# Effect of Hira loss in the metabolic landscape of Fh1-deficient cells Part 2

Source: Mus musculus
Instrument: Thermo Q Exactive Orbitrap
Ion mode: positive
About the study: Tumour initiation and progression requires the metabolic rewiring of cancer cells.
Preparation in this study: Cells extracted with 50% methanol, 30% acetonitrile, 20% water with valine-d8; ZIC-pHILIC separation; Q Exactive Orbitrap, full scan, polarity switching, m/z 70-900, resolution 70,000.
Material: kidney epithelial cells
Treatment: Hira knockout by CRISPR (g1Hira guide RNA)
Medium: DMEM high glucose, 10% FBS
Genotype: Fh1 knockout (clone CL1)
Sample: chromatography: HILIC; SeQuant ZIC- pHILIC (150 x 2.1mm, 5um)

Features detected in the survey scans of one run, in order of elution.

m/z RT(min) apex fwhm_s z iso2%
264.144 1.38 6.0e5 7 - -
377.233 1.38 5.4e5 11 - -
376.190 1.38 5.3e5 15 - -
356.262 1.38 5.2e5 16 - -
363.310 1.38 5.1e5 11 - -
123.117 1.38 4.9e5 14 - -
368.316 1.38 4.8e5 15 - -
652.411 1.38 4.3e5 11 - -
426.358 1.38 4.1e5 9 - -
294.154 1.38 3.8e5 10 - -
298.147 1.38 3.5e5 9 - -
375.158 1.38 3.1e5 6 - -
474.792 1.38 3.0e5 11 - -
480.345 1.40 1.3e6 11 1 -
255.159 1.40 1.1e6 7 - -
277.128 1.40 1.0e6 10 - -
250.165 1.40 1.0e6 7 - -
429.249 1.40 9.9e5 12 - -
526.293 1.40 9.9e5 13 - -
273.185 1.40 8.3e5 15 - -
413.254 1.40 8.0e5 11 - -
293.196 1.40 7.6e5 11 - -
496.304 1.40 6.6e5 16 2 -
431.095 1.40 6.6e5 12 - -
163.111 1.40 5.4e5 11 - -
113.060 1.40 4.6e5 9 - -
506.360 1.40 4.0e5 11 - -
548.371 1.40 3.9e5 11 - -
252.217 1.40 3.8e5 7 - -
241.180 1.40 3.8e5 10 - -
335.279 1.40 3.8e5 7 - -
231.159 1.40 3.8e5 9 - -
443.273 1.40 3.7e5 12 - -
428.264 1.40 3.3e5 10 - -
223.169 1.40 3.3e5 7 - -
335.164 1.40 2.7e5 6 - -
736.432 1.42 1.3e6 12 1 -
438.298 1.42 1.3e6 11 1 -
544.340 1.42 1.2e6 11 1 -
309.227 1.42 1.2e6 10 - -
480.309 1.42 9.8e5 11 - -
272.186 1.42 9.7e5 7 - -
118.065 1.42 8.8e5 11 - -
288.253 1.42 8.7e5 13 - -
105.034 1.42 8.6e5 10 - -
343.169 1.42 8.2e5 15 - -
380.337 1.42 7.9e5 15 - -
546.356 1.42 7.9e5 13 - -
482.324 1.42 7.0e5 11 - -
500.277 1.42 6.0e5 9 - -
249.185 1.42 5.7e5 13 - -
464.314 1.42 5.7e5 11 - -
568.340 1.42 5.6e5 12 - -
570.355 1.42 5.5e5 11 - -
326.254 1.42 5.5e5 7 - -
195.138 1.42 4.9e5 11 - -
352.306 1.42 4.1e5 7 - -
266.196 1.42 4.0e5 5 - -
109.101 1.42 3.6e5 11 - -
155.047 1.42 3.0e5 5 - -
151.112 1.42 2.9e5 9 - -
633.419 1.42 2.8e5 14 - -
359.149 1.45 1.2e6 9 - -
520.333 1.45 1.2e6 13 1 -
466.329 1.45 9.9e5 13 1 -
564.359 1.45 9.4e5 10 - -
131.107 1.45 8.8e5 8 - -
440.314 1.45 8.4e5 9 - -
167.107 1.45 7.0e5 18 - -
434.339 1.45 6.0e5 11 - -
221.138 1.45 5.8e5 7 - -
398.326 1.45 5.7e5 9 - -
225.149 1.45 4.9e5 9 - -
185.117 1.45 4.7e5 10 - -
510.356 1.45 4.2e5 10 - -
879.880 1.45 4.0e5 9 - -
169.122 1.45 4.0e5 11 - -
105.070 1.45 3.8e5 9 - -
508.340 1.45 3.7e5 9 - -
228.196 1.45 3.6e5 5 - -
209.096 1.45 3.5e5 15 - -
172.170 1.45 3.1e5 10 - -
272.131 1.45 3.0e5 5 - -
508.376 1.47 9.9e5 14 - -
345.185 1.47 9.6e5 21 - -
400.342 1.47 8.1e5 11 - -
608.386 1.47 6.6e5 18 - -
452.278 1.47 6.4e5 13 - -
187.097 1.47 5.9e5 6 - -
211.133 1.47 4.9e5 8 - -
316.177 1.47 4.7e5 10 - -
221.096 1.47 4.6e5 15 - -
73.065 1.47 4.1e5 5 - -
217.107 1.47 3.7e5 24 - -
193.101 1.47 3.3e5 13 - -
325.159 1.47 3.2e5 19 - -
371.326 1.47 3.0e5 5 - -
468.308 1.49 1.1e6 9 - -
163.133 1.49 9.9e5 35 - -
153.091 1.49 9.2e5 6 - -
208.154 1.49 9.1e5 6 - -
237.170 1.49 7.9e5 6 - -
605.357 1.49 6.8e5 10 - -
364.142 1.49 6.6e5 5 - -
149.060 1.49 6.4e5 14 - -
115.075 1.49 6.3e5 12 - -
158.154 1.49 6.1e5 8 - -
171.102 1.49 5.0e5 7 - -
226.180 1.49 4.8e5 5 - -
372.311 1.49 4.4e5 8 - -
107.086 1.49 3.7e5 10 - -
227.164 1.49 3.5e5 10 - -
155.107 1.49 3.2e5 10 - -
343.295 1.51 1.4e6 6 - -
145.134 1.51 1.0e6 6 - -
196.154 1.51 1.0e6 4 - -
183.102 1.51 8.5e5 9 - -
223.154 1.51 7.2e5 5 - -
180.102 1.51 6.2e5 10 - -
158.118 1.51 5.7e5 6 - -
175.133 1.51 5.7e5 9 - -
244.100 1.51 5.3e5 5 - -
133.086 1.51 5.2e5 11 - -
135.102 1.51 4.7e5 11 - -
348.311 1.51 4.5e5 13 - -
318.300 1.51 4.5e5 18 - -
257.149 1.51 3.3e5 13 - -
197.117 1.51 3.1e5 9 - -
207.123 1.51 3.0e5 5 - -
169.086 1.51 2.7e5 11 - -
203.139 1.53 1.4e6 6 - -
256.131 1.53 1.4e6 4 - -
314.180 1.53 1.1e6 4 - -
192.085 1.53 1.0e6 4 - -
228.123 1.53 8.2e5 9 - -
384.223 1.53 7.2e5 5 - -
358.207 1.53 6.6e5 8 - -
209.138 1.53 6.6e5 5 - -
402.233 1.53 6.1e5 6 - -
182.139 1.53 6.0e5 4 - -
601.334 1.53 3.8e5 14 - -
188.128 1.53 3.8e5 10 - -
313.176 1.53 3.3e5 16 - -
263.140 1.53 2.2e5 6 - -
419.240 1.55 9.3e5 23 - -
500.322 1.55 5.3e5 26 - -
182.048 1.55 4.1e5 6 - -
413.324 1.55 3.9e5 29 - -
524.216 1.55 2.7e5 7 - -
107.070 1.55 2.3e5 15 - -
246.170 1.57 9.2e5 9 - -
219.134 1.57 9.1e5 7 1 -
184.091 1.57 4.5e5 9 - -
810.131 1.57 4.4e5 8 - -
109.059 1.57 3.3e5 10 - -
89.060 1.57 2.7e5 20 - -
244.154 1.57 2.3e5 6 - -
102.055 1.57 2.1e5 20 - -
160.043 1.59 1.2e6 11 - -
147.030 1.59 1.1e6 5 - -
210.079 1.59 5.8e5 11 - -
246.145 1.59 4.3e5 9 - -
212.082 1.59 4.2e5 28 - -
830.946 1.59 4.0e5 5 - -
618.073 1.59 3.8e5 10 - -
90.055 1.59 3.3e5 8 - -
167.086 1.59 2.7e5 6 - -
413.266 1.59 2.5e5 33 - -
706.369 1.59 2.5e5 11 - -
246.133 1.59 2.3e5 16 - -
79.021 1.61 1.1e6 104 - -
184.097 1.61 8.1e5 11 - -
168.123 1.61 7.9e5 13 - -
461.210 1.61 5.6e5 9 - -
390.223 1.61 4.6e5 9 - -
221.115 1.61 4.0e5 10 - -
258.073 1.61 3.6e5 8 - -
617.947 1.61 3.3e5 8 - -
186.124 1.61 3.1e5 19 - -
160.097 1.61 3.1e5 20 - -
122.096 1.61 2.9e5 18 - -
196.170 1.61 1.6e5 8 - -
100.022 1.63 1.3e6 11 - -
176.038 1.63 8.8e5 13 - -
271.074 1.63 7.4e5 10 - -
215.139 1.63 6.3e5 13 - -
156.138 1.63 5.2e5 11 - -
618.198 1.63 3.5e5 10 - -
196.097 1.63 2.9e5 18 - -
138.091 1.63 2.1e5 16 - -
290.269 1.63 2.0e5 10 - -
194.117 1.65 1.2e6 25 - -
453.187 1.65 7.2e5 14 - -
88.076 1.65 6.3e5 31 - -
382.200 1.65 3.6e5 15 - -
117.070 1.65 2.7e5 11 - -
142.086 1.65 2.6e5 19 - -
294.154 1.65 2.1e5 10 - -
112.087 1.65 1.8e5 20 - -
175.108 1.65 1.7e5 11 - -
126.091 1.65 1.7e5 13 - -
369.351 1.67 1.3e6 20 1 -
172.097 1.67 1.0e6 19 - -
311.179 1.67 9.0e5 24 1 -
300.289 1.67 8.6e5 28 1 -
158.096 1.67 7.7e5 16 - -
274.274 1.67 5.9e5 23 - -
273.091 1.67 5.5e5 26 1 -
196.064 1.67 3.1e5 8 - -
495.351 1.67 2.7e5 23 - -
717.561 1.67 2.5e5 10 - -
193.095 1.67 2.4e5 15 - -
212.180 1.70 2.1e5 26 - -
157.097 1.70 2.0e5 30 - -
205.118 1.70 1.8e5 14 - -
272.107 1.70 1.8e5 19 - -
176.092 1.70 1.7e5 10 - -
198.185 1.70 1.6e5 15 - -
116.107 1.70 1.3e5 28 - -
136.062 1.72 7.0e5 26 - -
213.094 1.72 5.1e5 30 - -
246.243 1.72 4.6e5 28 - -
196.080 1.72 3.4e5 24 - -
163.053 1.72 3.3e5 23 - -
236.073 1.72 2.9e5 33 - -
180.081 1.72 2.9e5 15 - -
401.194 1.72 2.6e5 15 - -
203.103 1.72 2.6e5 16 - -
161.092 1.72 2.6e5 23 - -
100.112 1.72 2.5e5 45 - -
88.112 1.72 2.2e5 26 - -
137.115 1.72 1.7e5 14 - -
409.175 1.72 1.7e5 8 - -
124.076 1.72 1.6e5 13 - -
327.174 1.72 1.5e5 5 - -
141.113 1.74 1.0e6 20 - -
86.060 1.74 8.3e5 26 - -
509.185 1.74 5.6e5 11 - -
132.065 1.74 2.8e5 10 - -
200.092 1.74 2.4e5 15 - -
282.279 1.74 2.1e5 24 - -
454.191 1.74 1.7e5 10 - -
261.144 1.74 1.6e5 13 - -
227.139 1.74 1.4e5 14 - -
90.091 1.76 3.9e5 31 - -
95.060 1.76 3.3e5 28 - -
120.065 1.76 3.3e5 26 - -
308.091 1.76 3.2e5 23 - -
74.096 1.76 3.1e5 55 - -
170.092 1.76 2.7e5 9 - -
193.108 1.76 2.0e5 9 - -
101.071 1.76 1.6e5 19 - -
424.186 1.76 1.5e5 16 - -
129.066 1.76 1.5e5 29 - -
127.087 1.76 1.4e5 24 - -
168.069 1.76 1.3e5 14 - -
218.138 1.78 9.7e5 10 - -
171.076 1.78 5.7e5 13 - -
167.093 1.78 3.5e5 11 - -
191.048 1.78 2.5e5 9 - -
128.071 1.78 2.4e5 21 - -
212.124 1.78 2.1e5 8 - -
224.128 1.78 1.7e5 26 - -
275.277 1.78 1.4e5 14 - -
195.088 1.80 4.6e5 30 - -
215.094 1.80 3.7e5 24 - -
111.117 1.80 3.6e5 63 - -
212.109 1.80 2.9e5 24 - -
123.040 1.80 1.7e5 15 - -
141.066 1.82 1.1e6 10 1 -
315.158 1.82 1.0e6 21 1 -
228.098 1.82 3.0e5 11 - -
147.076 1.82 2.0e5 20 - -
447.160 1.82 1.3e5 23 - -
146.165 1.84 1.2e6 25 - -
262.165 1.84 7.0e5 13 - -
212.087 1.84 6.3e5 31 - -
656.252 1.84 3.6e5 16 - -
203.223 1.84 3.1e5 23 - -
305.251 1.84 2.9e5 40 - -
212.066 1.84 2.1e5 25 - -
88.022 1.84 1.8e5 8 - -
212.112 1.84 1.8e5 25 - -
427.154 1.84 1.7e5 14 - -
164.067 1.84 1.5e5 20 - -
423.183 1.86 8.3e5 21 - -
173.128 1.86 4.6e5 11 - -
157.170 1.86 3.7e5 41 - -
241.079 1.86 3.2e5 16 - -
216.066 1.86 3.2e5 34 - -
146.980 1.86 2.6e5 29 - -
207.113 1.86 2.0e5 14 - -
129.139 1.86 1.8e5 26 - -
168.065 1.86 1.7e5 31 - -
200.172 1.86 1.5e5 28 - -
461.139 1.86 1.4e5 15 - -
144.982 1.88 5.4e5 34 - -
212.078 1.88 2.1e5 18 - -
344.034 1.88 2.0e5 58 - -
139.015 1.88 1.8e5 64 - -
202.071 1.88 1.4e5 10 - -
445.165 1.91 1.3e6 25 1 -
250.051 1.91 7.5e5 39 - -
326.378 1.91 5.7e5 26 1 -
332.005 1.91 2.7e5 63 - -
184.060 1.91 1.6e5 21 - -
150.055 1.91 1.5e5 38 - -
189.087 1.93 4.4e5 19 - -
128.953 1.93 1.8e5 34 - -
212.033 1.93 1.6e5 13 - -
275.104 1.97 1.6e5 28 - -
253.154 1.99 5.4e5 49 - -
187.108 1.99 3.4e5 20 - -
496.339 1.99 3.1e5 9 - -
332.999 1.99 3.0e5 73 - -
130.159 1.99 1.3e5 18 - -
332.331 1.99 1.3e5 28 - -
120.081 2.01 1.2e6 6 - -
130.050 2.01 9.7e5 11 - -
98.984 2.01 5.8e5 18 - -
110.060 2.03 1.9e5 26 - -
208.133 2.09 1.5e5 48 - -
174.992 2.11 1.7e5 58 - -
130.050 2.18 1.2e6 10 - -
153.074 2.18 1.7e5 24 - -
124.052 2.18 1.5e5 20 - -
212.106 2.20 2.1e5 11 - -
276.196 2.34 4.7e5 44 1 -
98.984 2.41 4.5e5 11 - -
347.170 2.41 2.6e5 50 - -
305.159 2.43 1.5e5 38 - -
288.150 2.45 3.0e5 42 - -
218.211 2.47 1.4e5 25 - -
438.379 2.53 1.6e5 35 1 -
124.081 2.53 1.6e5 10 - -
361.222 2.53 1.4e5 38 - -
130.086 2.56 1.1e6 15 1 -
401.248 2.56 2.6e5 47 - -
354.285 2.56 2.4e5 32 - -
389.257 2.56 1.5e5 21 - -
701.558 2.56 1.5e5 20 1 -
208.170 2.56 1.3e5 20 - -
370.233 2.56 1.3e5 30 - -
300.202 2.58 2.8e5 28 - -
703.574 2.60 4.8e5 20 - -
195.123 2.60 4.2e5 20 - -
272.258 2.60 1.9e5 19 - -
283.175 2.60 1.3e5 26 - -
136.022 2.62 4.6e5 43 - -
125.084 2.62 4.1e5 10 - -
98.984 2.62 3.6e5 14 - -
403.232 2.64 1.3e6 94 1 -
151.096 2.64 1.1e6 10 1 -
313.176 2.64 1.0e6 15 - -
476.306 2.64 9.4e5 21 1 -
383.217 2.64 6.2e5 42 1 -
564.358 2.64 4.9e5 26 1 -
288.253 2.64 4.3e5 43 - -
365.207 2.64 3.2e5 33 - -
151.032 2.64 3.2e5 10 - -
168.123 2.64 2.9e5 8 - -
332.185 2.64 2.8e5 92 1 -
74.060 2.64 2.5e5 20 - -
394.352 2.64 1.8e5 32 - -
388.196 2.64 1.7e5 8 - -
526.431 2.64 1.5e5 34 - -
372.232 2.64 1.3e5 32 - -
251.175 2.64 1.3e5 30 - -
502.293 2.66 1.3e6 6 1 -
524.371 2.66 1.1e6 8 - -
400.244 2.66 1.1e6 34 - -
438.298 2.66 1.1e6 6 1 -
388.254 2.66 9.7e5 19 - -
432.280 2.66 9.6e5 24 1 -
520.332 2.66 7.1e5 23 1 -
146.980 2.66 6.9e5 13 - -
302.305 2.66 6.6e5 8 1 -
480.308 2.66 6.5e5 6 - -
344.228 2.66 6.3e5 20 - -
466.329 2.66 6.3e5 6 - -
482.324 2.66 5.6e5 6 - -
526.293 2.66 5.3e5 6 - -
193.134 2.66 5.0e5 9 - -
404.187 2.66 4.2e5 83 - -
464.313 2.66 3.4e5 6 - -
299.305 2.66 3.1e5 5 - -
508.376 2.66 2.6e5 6 - -
544.339 2.66 2.3e5 6 - -
652.410 2.66 1.9e5 19 - -
504.309 2.66 1.9e5 6 - -
270.181 2.66 1.7e5 5 - -
172.133 2.66 1.7e5 43 - -
242.284 2.66 1.4e5 10 - -
482.360 2.68 1.3e6 5 - -
122.096 2.68 1.2e6 5 - -
231.170 2.68 1.1e6 5 - -
440.314 2.68 9.7e5 4 - -
226.180 2.68 8.8e5 4 - -
256.165 2.68 8.8e5 6 - -
214.253 2.68 6.6e5 6 - -
